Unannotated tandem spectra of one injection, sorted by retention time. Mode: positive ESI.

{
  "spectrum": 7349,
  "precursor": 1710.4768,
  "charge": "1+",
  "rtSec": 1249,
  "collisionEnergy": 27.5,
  "mz": [906.7628, 905.7606, 880.7469, 879.7440, 854.7316, 853.7276, 828.7158, 827.7127, 626.5244, 625.5162, 624.5109, 623.5016, 603.5345, 602.5236, 601.5214, 600.5033, 599.5034, 598.4895, 597.4879, 578.5192, 577.5209, 576.5046, 575.5070, 571.4715, 549.4905, 265.2527],
  "intensity": [13, 19, 62, 100, 38, 59, 3, 6, 2, 6, 4, 12, 3, 3, 7, 3, 11, 7, 18, 4, 8, 4, 11, 7, 4, 3]
}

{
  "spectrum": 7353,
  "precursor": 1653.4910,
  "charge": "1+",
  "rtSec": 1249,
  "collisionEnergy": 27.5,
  "mz": [1102.8109, 1093.0499, 605.5511, 603.5377, 602.5287, 601.5201, 578.5250, 577.5204, 576.5061, 575.5054, 552.5129, 551.5048, 550.4958, 549.4891, 524.4804, 523.4740, 521.4550, 495.4454, 347.9790, 265.2537, 263.2369, 239.2371, 237.2219, 149.1324, 137.1329, 135.1172, 123.1169, 121.1012],
  "intensity": [7, 6, 7, 21, 13, 39, 36, 88, 46, 100, 11, 28, 34, 68, 19, 56, 7, 11, 4, 18, 6, 14, 5, 5, 7, 7, 10, 9]
}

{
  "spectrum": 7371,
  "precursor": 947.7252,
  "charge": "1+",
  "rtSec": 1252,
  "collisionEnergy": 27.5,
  "mz": [879.7432, 758.3864, 725.1662, 623.5006, 597.4877, 577.5160, 266.7768, 263.7542, 204.2007, 127.0658, 95.0856, 91.9539, 71.8842],
  "intensity": [100, 6, 5, 9, 10, 7, 6, 6, 4, 5, 6, 17, 4]
}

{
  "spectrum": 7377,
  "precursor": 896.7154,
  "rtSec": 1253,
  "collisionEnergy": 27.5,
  "mz": [586.4854, 573.5019, 362.6559, 265.2730, 264.2694, 173.0044, 153.9017, 148.0349, 91.9509, 81.0700],
  "intensity": [24, 22, 25, 69, 62, 30, 20, 19, 100, 22]
}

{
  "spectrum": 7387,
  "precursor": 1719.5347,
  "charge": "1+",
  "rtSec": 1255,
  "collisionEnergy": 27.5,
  "mz": [1667.5917, 1463.6700, 1121.1720, 1100.0077, 951.7777, 907.7710, 906.7699, 798.5841, 603.5372, 602.5280, 601.5220, 589.5211, 578.5259, 577.5197, 575.5073, 564.5118, 563.5078, 537.4905, 404.3776, 339.2907, 315.7454, 313.2747, 294.3443, 265.2544, 225.2884, 206.2353, 201.7211, 146.0984],
  "intensity": [18, 18, 14, 16, 15, 16, 23, 15, 43, 18, 44, 24, 26, 100, 31, 25, 30, 20, 12, 27, 10, 18, 10, 18, 9, 10, 10, 8]
}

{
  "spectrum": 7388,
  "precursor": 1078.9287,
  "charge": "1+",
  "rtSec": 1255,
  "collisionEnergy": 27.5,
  "mz": [264.2698, 185.0771, 184.0739, 125.0003, 91.9530, 86.0967],
  "intensity": [15, 8, 100, 5, 11, 7]
}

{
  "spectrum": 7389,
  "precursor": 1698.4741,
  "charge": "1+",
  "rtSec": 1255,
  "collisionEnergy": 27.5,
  "mz": [906.7656, 905.7610, 880.7504, 867.7492, 854.7322, 853.7300, 681.7084, 681.3405, 661.7608, 505.0060, 446.2766, 306.5439, 295.9374, 294.0529, 199.1742, 185.3648, 150.9029, 142.5722, 141.3671, 129.9467, 126.5026, 121.1506],
  "intensity": [69, 100, 62, 99, 61, 55, 35, 42, 35, 33, 28, 32, 31, 30, 24, 26, 24, 19, 20, 23, 18, 17]
}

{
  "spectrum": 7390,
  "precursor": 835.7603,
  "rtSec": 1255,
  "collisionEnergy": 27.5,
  "mz": [835.7593, 593.5333, 592.5262, 571.5533, 524.4739, 203.1258, 139.9659, 129.9847, 123.1171, 123.0978, 119.0815, 91.9545, 91.9485, 73.8969, 71.0861, 69.9547],
  "intensity": [100, 14, 13, 18, 13, 12, 11, 9, 11, 11, 10, 18, 25, 9, 12, 10]
}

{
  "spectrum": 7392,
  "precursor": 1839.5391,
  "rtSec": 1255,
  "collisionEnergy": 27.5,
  "mz": [956.7872, 955.7742, 931.7810, 929.7587, 905.7736, 673.5259, 628.5447, 605.5488, 604.5447, 603.5360, 393.2824, 372.8536, 340.2947, 339.2924, 257.1342, 224.6986, 205.1949, 135.1169],
  "intensity": [37, 100, 74, 48, 42, 24, 29, 39, 84, 47, 24, 22, 37, 45, 17, 16, 16, 12]
}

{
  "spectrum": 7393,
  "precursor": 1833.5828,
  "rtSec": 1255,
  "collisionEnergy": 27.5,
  "mz": [1144.3296, 380.9345, 334.8803, 241.4047, 240.3395, 230.7683, 227.9113, 191.4980, 153.9836, 149.7418, 145.0865],
  "intensity": [100, 79, 88, 59, 71, 56, 65, 50, 50, 52, 47]
}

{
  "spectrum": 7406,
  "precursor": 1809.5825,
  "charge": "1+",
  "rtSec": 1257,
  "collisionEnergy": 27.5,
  "mz": [1011.0540, 911.4430, 834.0535, 629.5459, 628.5413, 627.5361, 604.5443, 603.5374, 602.5303, 601.5165, 578.5261, 577.5211, 340.2938, 339.3307, 339.2903, 313.2751, 289.2534, 271.2432, 265.2519, 247.2434, 239.2387, 205.1958, 163.1481, 159.1171, 149.1327, 135.1166, 133.1012, 131.0857],
  "intensity": [6, 6, 7, 7, 17, 56, 35, 99, 6, 22, 29, 100, 12, 7, 72, 20, 22, 31, 24, 13, 7, 28, 6, 7, 14, 16, 5, 10]
}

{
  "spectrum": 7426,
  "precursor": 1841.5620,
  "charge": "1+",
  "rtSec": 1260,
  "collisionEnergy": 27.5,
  "mz": [932.7815, 931.7748, 296.7737, 213.6684, 181.9988, 154.3870],
  "intensity": [48, 100, 19, 17, 19, 14]
}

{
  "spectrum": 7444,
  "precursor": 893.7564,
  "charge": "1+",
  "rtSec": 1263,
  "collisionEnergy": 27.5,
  "mz": [893.7495, 390.1423, 293.8047, 91.9513, 91.8708, 87.9324],
  "intensity": [81, 23, 23, 100, 22, 20]
}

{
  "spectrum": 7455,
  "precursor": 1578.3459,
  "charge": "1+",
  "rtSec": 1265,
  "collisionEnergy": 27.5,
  "mz": [1378.3406, 904.8815, 882.7633, 881.7596, 626.5255, 625.5196, 604.5411, 603.5403, 600.5074, 599.5012, 578.5258, 577.5226, 521.7369, 496.5562, 489.3038, 351.2303, 265.2539],
  "intensity": [3, 2, 100, 98, 6, 10, 7, 8, 10, 16, 7, 11, 2, 2, 2, 2, 3]
}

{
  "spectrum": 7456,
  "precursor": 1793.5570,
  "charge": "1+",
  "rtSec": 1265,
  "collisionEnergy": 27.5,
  "mz": [1528.4418, 934.7897, 933.7903, 932.7881, 909.8041, 908.7795, 907.7751, 882.7587, 881.7562, 652.5460, 651.5338, 629.5544, 626.5203, 625.5183, 604.5393, 603.5353, 599.5037, 265.2517],
  "intensity": [3, 16, 40, 3, 2, 57, 100, 10, 20, 4, 8, 4, 9, 32, 8, 23, 3, 3]
}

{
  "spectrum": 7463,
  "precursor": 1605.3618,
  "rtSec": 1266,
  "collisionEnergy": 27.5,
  "mz": [1313.7585, 1019.7316, 908.7785, 907.7756, 626.5266, 625.5224, 603.5388, 422.0887, 357.1959, 246.7946, 149.9850],
  "intensity": [13, 11, 100, 98, 21, 28, 20, 10, 11, 9, 7]
}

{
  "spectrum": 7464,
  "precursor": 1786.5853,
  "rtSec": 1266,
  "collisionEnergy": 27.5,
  "mz": [815.5440, 605.5535, 604.5437, 603.5391, 577.5258, 549.4713, 493.4846, 339.2920, 265.2536, 211.3303, 171.3531, 149.0349, 137.3707],
  "intensity": [20, 30, 31, 100, 82, 17, 17, 29, 22, 14, 12, 11, 10]
}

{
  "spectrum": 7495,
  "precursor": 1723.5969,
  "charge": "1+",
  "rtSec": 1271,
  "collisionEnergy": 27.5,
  "mz": [577.5189, 472.8585, 432.8103, 330.6264, 265.9515, 167.8900],
  "intensity": [100, 90, 88, 61, 63, 44]
}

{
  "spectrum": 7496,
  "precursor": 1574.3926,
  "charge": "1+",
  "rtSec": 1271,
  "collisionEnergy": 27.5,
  "mz": [944.1509, 807.0247, 631.5573, 629.5547, 605.5599, 603.5364, 577.5237, 447.3221, 373.9246, 339.2921, 286.3211, 265.2540, 205.6367, 197.7245, 195.7944, 171.1905, 151.3392, 151.1485, 147.6549, 143.5073, 135.1171, 121.3287, 121.1016, 109.1014],
  "intensity": [5, 5, 6, 12, 5, 100, 16, 5, 4, 5, 3, 8, 3, 3, 3, 4, 3, 3, 3, 3, 5, 3, 3, 5]
}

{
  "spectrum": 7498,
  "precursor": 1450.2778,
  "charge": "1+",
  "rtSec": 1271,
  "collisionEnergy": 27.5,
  "mz": [953.8505, 882.7568, 870.2733, 728.3485, 618.5392, 296.6850, 240.2823, 177.0520, 172.9959, 146.1501],
  "intensity": [82, 99, 83, 100, 89, 83, 85, 73, 80, 73]
}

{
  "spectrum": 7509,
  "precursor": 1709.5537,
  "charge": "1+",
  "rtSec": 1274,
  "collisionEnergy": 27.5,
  "mz": [1064.1295, 638.3587, 577.5245, 472.3126, 461.0119, 242.3090],
  "intensity": [46, 50, 100, 51, 41, 37]
}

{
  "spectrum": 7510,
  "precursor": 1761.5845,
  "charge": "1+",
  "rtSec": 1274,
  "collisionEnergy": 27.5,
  "mz": [603.5346, 351.0604, 195.7293, 121.0998],
  "intensity": [100, 58, 53, 31]
}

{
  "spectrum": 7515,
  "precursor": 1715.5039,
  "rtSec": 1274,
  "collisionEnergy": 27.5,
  "mz": [1137.4305, 873.8197, 778.9586, 755.5434, 499.5638, 426.5832, 411.3775, 400.9012, 376.6610, 373.2408, 341.4710, 321.2451, 277.8387, 253.0944, 209.6035, 183.9725, 153.7115, 148.5882, 143.4757, 132.6878],
  "intensity": [100, 69, 75, 73, 65, 56, 55, 53, 64, 55, 51, 50, 56, 44, 47, 38, 38, 42, 32, 36]
}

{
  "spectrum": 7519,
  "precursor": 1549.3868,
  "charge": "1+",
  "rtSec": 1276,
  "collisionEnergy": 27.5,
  "mz": [916.0306, 876.2669, 648.9991, 603.5349, 577.5213, 395.5333, 377.9137, 312.1110, 300.9903, 265.2525, 241.2777, 239.7591, 206.4570, 134.3647, 109.5510, 109.1017],
  "intensity": [8, 9, 8, 56, 100, 6, 9, 6, 7, 8, 6, 6, 6, 4, 4, 5]
}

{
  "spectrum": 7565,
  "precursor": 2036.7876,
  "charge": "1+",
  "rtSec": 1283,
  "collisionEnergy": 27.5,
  "mz": [370.3560, 369.3526, 287.2741, 273.2577, 259.2426, 257.2282, 247.2424, 243.2115, 233.2271, 229.1953, 217.1958, 215.1805, 203.1800, 189.1631, 175.1481, 165.1631, 163.1480, 161.1330, 149.1325, 147.1171],
  "intensity": [13, 100, 3, 3, 4, 3, 2, 5, 3, 2, 3, 4, 3, 4, 5, 2, 2, 11, 3, 10]
}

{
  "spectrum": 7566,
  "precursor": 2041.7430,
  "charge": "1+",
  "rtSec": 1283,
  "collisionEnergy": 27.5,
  "mz": [721.5943, 696.5812, 695.5764, 370.3564, 369.3537, 328.2341, 327.2303],
  "intensity": [2, 26, 100, 5, 6, 4, 41]
}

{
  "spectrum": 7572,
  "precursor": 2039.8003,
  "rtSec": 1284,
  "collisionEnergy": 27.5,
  "mz": [1661.7378, 1027.6844, 1002.7059, 778.3204, 398.7479, 383.3588, 371.3595, 370.3561, 369.3522, 365.0204, 359.8046, 304.4778, 304.2945, 257.2278, 243.2115, 238.1175, 233.2292, 203.1809, 175.1482, 165.1629, 161.1328, 147.1167, 144.7965],
  "intensity": [8, 7, 7, 6, 5, 6, 14, 54, 100, 4, 6, 5, 5, 5, 9, 5, 4, 5, 6, 4, 17, 14, 4]
}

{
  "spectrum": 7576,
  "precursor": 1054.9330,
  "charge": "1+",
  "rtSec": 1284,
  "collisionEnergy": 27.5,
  "mz": [424.3407, 363.3066, 293.9053, 185.0774, 184.0740, 91.9512, 86.0968],
  "intensity": [4, 5, 5, 7, 100, 31, 6]
}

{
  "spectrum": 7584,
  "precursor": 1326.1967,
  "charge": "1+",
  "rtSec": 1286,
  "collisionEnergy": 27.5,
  "mz": [520.5010, 184.2768, 152.5004, 128.3473, 98.7579, 91.9550, 91.9487],
  "intensity": [39, 37, 33, 31, 31, 72, 100]
}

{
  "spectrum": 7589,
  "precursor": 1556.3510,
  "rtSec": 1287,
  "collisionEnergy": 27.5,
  "mz": [1236.8300, 620.7825, 517.9557, 136.1713, 114.8117, 109.7354],
  "intensity": [100, 67, 69, 49, 34, 34]
}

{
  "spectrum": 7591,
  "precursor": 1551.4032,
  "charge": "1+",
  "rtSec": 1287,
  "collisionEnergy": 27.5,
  "mz": [1461.9351, 1007.5820, 966.4083, 578.5273, 351.7842, 345.3661, 279.5961, 267.7634, 172.9002, 171.7031, 129.5247],
  "intensity": [100, 95, 81, 86, 64, 68, 64, 67, 56, 44, 47]
}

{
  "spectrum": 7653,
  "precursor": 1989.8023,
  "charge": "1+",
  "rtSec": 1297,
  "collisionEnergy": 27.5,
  "mz": [370.3557, 369.3526, 287.2738, 259.2428, 257.2269, 247.2427, 243.2112, 233.2269, 229.1958, 217.1957, 215.1800, 203.1799, 189.1642, 179.1801, 175.1486, 161.1330, 149.1329, 147.1172],
  "intensity": [13, 100, 4, 4, 3, 2, 6, 4, 2, 2, 4, 4, 3, 2, 5, 10, 4, 10]
}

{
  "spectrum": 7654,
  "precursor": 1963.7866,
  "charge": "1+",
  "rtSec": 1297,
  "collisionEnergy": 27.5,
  "mz": [370.3557, 369.3527, 287.2740, 259.2426, 257.2269, 247.2427, 243.2114, 233.2272, 229.1959, 219.2109, 215.1801, 203.1800, 189.1644, 175.1485, 161.1330, 149.1330, 147.1172, 135.1172],
  "intensity": [14, 100, 3, 4, 3, 3, 6, 4, 2, 2, 3, 4, 4, 5, 11, 4, 10, 7]
}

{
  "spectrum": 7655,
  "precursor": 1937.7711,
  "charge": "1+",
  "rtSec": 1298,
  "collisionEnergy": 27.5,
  "mz": [370.3557, 369.3527, 287.2738, 273.2581, 259.2432, 257.2268, 247.2427, 243.2111, 233.2268, 229.1958, 219.2110, 217.1956, 215.1800, 203.1800, 189.1643, 175.1486, 161.1330, 149.1332, 147.1173, 135.1172],
  "intensity": [16, 100, 4, 2, 4, 3, 2, 6, 4, 3, 2, 2, 3, 3, 3, 6, 10, 4, 10, 7]
}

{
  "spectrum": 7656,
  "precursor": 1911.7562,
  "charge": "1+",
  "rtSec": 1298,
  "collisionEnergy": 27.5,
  "mz": [370.3557, 369.3526, 287.2737, 273.2585, 259.2424, 257.2273, 247.2426, 243.2111, 233.2272, 229.1953, 217.1949, 215.1798, 203.1797, 189.1642, 175.1487, 161.1330, 149.1328, 147.1172, 135.1173],
  "intensity": [15, 100, 4, 3, 4, 3, 2, 5, 4, 2, 2, 4, 4, 3, 6, 11, 4, 10, 7]
}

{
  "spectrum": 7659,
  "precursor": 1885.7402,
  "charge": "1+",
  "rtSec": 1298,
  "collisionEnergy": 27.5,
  "mz": [370.3561, 369.3526, 287.2741, 273.2587, 259.2424, 257.2270, 247.2429, 243.2111, 233.2268, 215.1798, 203.1800, 189.1641, 179.1800, 175.1485, 165.1638, 161.1331, 149.1323, 147.1172, 135.1174],
  "intensity": [18, 100, 3, 3, 5, 3, 3, 5, 3, 3, 3, 3, 2, 5, 2, 10, 4, 9, 8]
}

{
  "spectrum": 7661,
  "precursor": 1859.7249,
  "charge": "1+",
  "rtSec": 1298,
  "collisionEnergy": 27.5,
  "mz": [370.3556, 369.3527, 287.2741, 259.2430, 257.2274, 243.2118, 233.2268, 229.1969, 215.1802, 203.1804, 201.1644, 189.1642, 175.1482, 165.1640, 161.1328, 149.1326, 147.1171, 135.1170],
  "intensity": [15, 100, 4, 5, 4, 6, 4, 2, 3, 4, 2, 3, 5, 2, 8, 4, 10, 7]
}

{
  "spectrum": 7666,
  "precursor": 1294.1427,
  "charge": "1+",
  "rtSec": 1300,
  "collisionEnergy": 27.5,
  "mz": [697.7147, 697.5916, 671.5757, 371.3605, 370.3566, 369.3528, 329.2457, 303.2299, 243.2114, 189.1647, 175.1492, 161.1333, 149.1334, 147.1172, 137.1335, 135.1176, 123.1165, 121.1016, 109.1014, 97.1015, 91.9525],
  "intensity": [4, 100, 29, 6, 13, 15, 55, 14, 2, 2, 4, 5, 2, 4, 2, 4, 2, 3, 3, 2, 4]
}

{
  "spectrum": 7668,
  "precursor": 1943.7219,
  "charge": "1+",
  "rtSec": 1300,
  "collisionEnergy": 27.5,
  "mz": [1162.6044, 983.3596, 787.3618, 698.5949, 697.5916, 672.5816, 671.5757, 371.3621, 370.3544, 369.3523, 330.2479, 329.2454, 303.2308, 273.6121, 175.1484, 169.5216, 161.1326, 149.1207, 147.1172, 137.1322, 135.1174],
  "intensity": [4, 4, 4, 26, 100, 14, 80, 9, 28, 34, 5, 36, 21, 3, 3, 3, 6, 2, 5, 2, 4]
}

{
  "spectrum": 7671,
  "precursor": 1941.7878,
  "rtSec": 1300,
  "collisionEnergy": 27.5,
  "mz": [1262.5553, 483.1199, 371.3616, 370.3557, 369.3528, 288.2779, 287.2740, 259.2428, 247.2424, 243.2123, 233.2270, 229.1950, 219.2112, 215.1796, 205.1945, 203.1799, 193.1941, 189.1640, 179.1799, 175.1482, 165.1645, 163.1487, 162.1366, 161.1328, 149.1329, 148.1203, 147.1172, 135.1173],
  "intensity": [3, 2, 14, 55, 100, 3, 5, 7, 3, 5, 5, 4, 3, 5, 3, 4, 2, 4, 3, 7, 3, 4, 3, 15, 5, 3, 14, 12]
}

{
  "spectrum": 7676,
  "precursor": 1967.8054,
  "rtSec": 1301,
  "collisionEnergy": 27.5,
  "mz": [697.5888, 621.9743, 371.3609, 370.3558, 369.3528, 287.2755, 273.2572, 259.2437, 257.2278, 243.2119, 233.2275, 229.1965, 219.2123, 217.1970, 215.1809, 203.1804, 201.1656, 189.1645, 175.1488, 162.1368, 161.1331, 149.1332, 148.1211, 147.1174, 137.1326, 135.1174],
  "intensity": [2, 2, 11, 48, 100, 4, 3, 4, 3, 6, 5, 4, 3, 4, 4, 4, 2, 6, 7, 3, 13, 6, 2, 13, 2, 10]
}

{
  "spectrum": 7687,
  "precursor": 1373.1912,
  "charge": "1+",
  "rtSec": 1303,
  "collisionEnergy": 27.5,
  "mz": [1211.1726, 1094.3898, 698.5946, 697.5916, 397.3806, 370.3569, 369.3510, 330.2499, 329.2457, 161.1331, 149.1326, 147.1173, 135.1174, 95.0860],
  "intensity": [3, 2, 92, 100, 2, 5, 9, 21, 85, 3, 3, 5, 3, 2]
}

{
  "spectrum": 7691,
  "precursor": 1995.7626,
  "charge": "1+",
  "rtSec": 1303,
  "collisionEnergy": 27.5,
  "mz": [1205.2117, 992.9619, 699.6039, 698.5941, 697.5924, 695.5721, 678.4745, 673.5890, 672.5808, 671.5775, 618.6447, 485.9723, 370.3564, 369.3535, 330.2484, 329.2459, 326.2568, 304.2340, 303.2299, 288.0534, 235.7248, 226.5253, 211.8373, 152.9773, 149.1326, 147.1167, 146.7566, 146.0427],
  "intensity": [5, 5, 10, 55, 100, 7, 4, 10, 32, 54, 4, 4, 11, 12, 11, 36, 3, 5, 16, 3, 3, 3, 3, 2, 3, 4, 2, 3]
}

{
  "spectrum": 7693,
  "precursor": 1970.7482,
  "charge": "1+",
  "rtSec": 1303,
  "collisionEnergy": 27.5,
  "mz": [1757.2957, 1338.8342, 1213.3210, 865.7611, 698.5945, 697.5919, 673.5868, 672.5833, 671.5737, 610.6572, 567.6396, 544.6146, 507.4219, 371.3623, 370.3577, 369.3531, 342.4785, 329.2451, 303.2300, 257.2272, 250.9544, 244.4276, 237.2645, 230.7198, 207.0702, 175.1469, 161.1324, 147.1163],
  "intensity": [8, 7, 7, 6, 43, 100, 9, 23, 66, 6, 6, 6, 5, 6, 15, 20, 5, 56, 32, 4, 4, 4, 4, 4, 4, 4, 5, 4]
}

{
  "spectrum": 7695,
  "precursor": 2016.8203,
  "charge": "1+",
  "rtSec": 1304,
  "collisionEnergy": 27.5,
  "mz": [529.4124, 505.0306, 501.8571, 404.4946, 401.2964, 370.3568, 369.3527, 327.0478, 287.2740, 286.8596, 266.2142, 243.2120, 233.2266, 215.1794, 203.1793, 189.1640, 175.1484, 161.1324, 149.1324, 147.1168],
  "intensity": [4, 4, 4, 4, 4, 13, 100, 4, 6, 3, 3, 7, 4, 4, 4, 5, 8, 12, 4, 13]
}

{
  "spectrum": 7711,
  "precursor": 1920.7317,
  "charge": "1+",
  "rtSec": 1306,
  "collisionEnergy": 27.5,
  "mz": [1635.3849, 699.6071, 698.5920, 697.5961, 684.2673, 673.5906, 672.5838, 671.5781, 659.5759, 648.6378, 577.2723, 370.3539, 369.3556, 329.2456, 308.3898, 304.0881, 303.2309, 229.9019, 181.1671, 156.8132, 144.4395, 138.1573, 137.4762],
  "intensity": [20, 17, 24, 19, 16, 55, 42, 100, 31, 16, 16, 15, 25, 14, 12, 14, 30, 13, 10, 9, 11, 7, 8]
}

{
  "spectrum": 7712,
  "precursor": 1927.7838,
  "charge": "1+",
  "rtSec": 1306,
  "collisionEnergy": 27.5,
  "mz": [964.0482, 680.6314, 671.5727, 599.9587, 581.0712, 578.6606, 565.7433, 565.6543, 370.3554, 369.3528, 324.6808, 303.2316, 256.2603, 217.0889, 207.6315, 184.6941, 175.1482, 161.1327, 155.2653, 147.1171, 143.3534, 135.1167],
  "intensity": [8, 15, 17, 7, 6, 6, 6, 7, 16, 100, 6, 10, 6, 5, 5, 5, 7, 10, 5, 8, 4, 4]
}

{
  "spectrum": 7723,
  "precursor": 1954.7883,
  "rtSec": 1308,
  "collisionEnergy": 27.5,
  "mz": [1030.4301, 746.3707, 680.6411, 673.5971, 555.1560, 371.3605, 370.3564, 369.3975, 369.3528, 287.2763, 283.3126, 259.2426, 257.2278, 244.2137, 233.2277, 217.1963, 215.1798, 189.1651, 176.1519, 175.1489, 171.3116, 162.1369, 161.1328, 151.1493, 149.1325, 147.1173, 137.5829, 135.1174],
  "intensity": [6, 6, 12, 8, 5, 12, 60, 6, 100, 5, 4, 4, 4, 6, 4, 4, 7, 4, 4, 5, 3, 4, 15, 3, 4, 14, 3, 5]
}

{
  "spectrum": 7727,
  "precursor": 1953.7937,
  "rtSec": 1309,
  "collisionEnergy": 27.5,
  "mz": [1939.7606, 553.0174, 371.3613, 370.4028, 370.3557, 369.3528, 349.6611, 288.2759, 287.2731, 259.2440, 257.2278, 247.2433, 244.2159, 243.2114, 233.2276, 219.2119, 215.1790, 205.1958, 204.1835, 203.1799, 189.1642, 175.1485, 163.1483, 161.1334, 149.1325, 148.1200, 147.1172, 135.1167],
  "intensity": [3, 2, 8, 2, 53, 100, 2, 2, 2, 5, 4, 4, 2, 7, 4, 3, 3, 2, 2, 4, 6, 6, 2, 11, 6, 4, 12, 7]
}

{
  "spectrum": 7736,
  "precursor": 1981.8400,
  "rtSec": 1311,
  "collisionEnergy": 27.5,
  "mz": [680.6357, 673.5917, 372.3618, 371.3593, 370.3559, 369.3525, 312.2892, 305.2457, 287.2746, 260.2464, 259.2429, 257.2281, 244.2149, 243.2113, 233.2272, 229.1956, 217.1964, 215.1801, 203.1807, 189.1646, 176.1521, 175.1486, 162.1363, 161.1330, 149.1330, 148.1205, 147.1172, 136.1205],
  "intensity": [16, 35, 6, 37, 93, 100, 5, 11, 5, 3, 6, 3, 4, 7, 5, 4, 3, 5, 5, 5, 3, 8, 6, 16, 7, 6, 17, 4]
}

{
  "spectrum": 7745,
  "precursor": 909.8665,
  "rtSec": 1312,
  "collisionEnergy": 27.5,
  "mz": [559.6978, 556.0292, 521.9691, 303.8165, 91.9535, 75.9534, 75.0053],
  "intensity": [54, 52, 51, 55, 100, 45, 40]
}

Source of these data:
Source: Mus musculus
Mass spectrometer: Thermo Q Exactive Orbitrap
Treatment: dimethyl fumarate
Material: blood plasma
Medium: linoleic acid-enriched diet
This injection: chromatography: Reversed phase; Thermo Acclaim C30 (150 x 2.1mm,3um); diet: LA; sample source: Plasma
Study: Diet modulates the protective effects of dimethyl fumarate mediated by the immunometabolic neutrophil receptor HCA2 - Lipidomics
